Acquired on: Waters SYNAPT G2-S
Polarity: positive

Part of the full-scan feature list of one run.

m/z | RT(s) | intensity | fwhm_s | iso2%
149.060 | 24 | 3.3e3 | 8 | -
383.107 | 24 | 3.1e3 | 5 | -
421.251 | 24 | 3.1e3 | 7 | -
292.202 | 24 | 2.8e3 | 7 | -
339.198 | 24 | 2.6e3 | 8 | -
1081.304 | 24 | 2.5e3 | 4 | 57
400.378 | 24 | 2.3e3 | 8 | -
323.225 | 24 | 2.2e3 | 9 | -
329.243 | 24 | 2.1e3 | 9 | -
311.166 | 24 | 2.0e3 | 5 | -
141.959 | 24 | 1.7e3 | 7 | -
345.204 | 24 | 1.7e3 | 8 | -
163.111 | 24 | 1.7e3 | 8 | -
338.342 | 24 | 1.6e3 | 10 | -
237.112 | 24 | 1.6e3 | 7 | -
249.184 | 24 | 1.6e3 | 8 | -
295.194 | 24 | 1.5e3 | 8 | -
455.183 | 24 | 1.5e3 | 5 | -
457.095 | 24 | 1.4e3 | 7 | -
184.093 | 24 | 1.4e3 | 7 | -
221.117 | 24 | 1.4e3 | 8 | -
153.069 | 24 | 1.3e3 | 13 | -
97.969 | 24 | 1.3e3 | 8 | -
398.235 | 24 | 1.2e3 | 4 | -
151.937 | 24 | 1.2e3 | 9 | -
269.100 | 24 | 1.2e3 | 6 | -
193.930 | 24 | 1.1e3 | 10 | -
861.247 | 24 | 1.1e3 | 8 | -
130.958 | 24 | 1.1e3 | 9 | -
141.921 | 24 | 1.0e3 | 7 | -
282.279 | 24 | 1.0e3 | 9 | -
128.062 | 24 | 1.0e3 | 12 | -
321.240 | 24 | 1.0e3 | 8 | -
363.178 | 24 | 1.0e3 | 7 | -
355.186 | 24 | 1.0e3 | 6 | -
333.165 | 24 | 1.0e3 | 4 | -
154.990 | 24 | 9.8e2 | 11 | -
516.244 | 24 | 9.4e2 | 6 | -
279.231 | 24 | 9.4e2 | 8 | -
981.316 | 24 | 9.3e2 | 7 | -
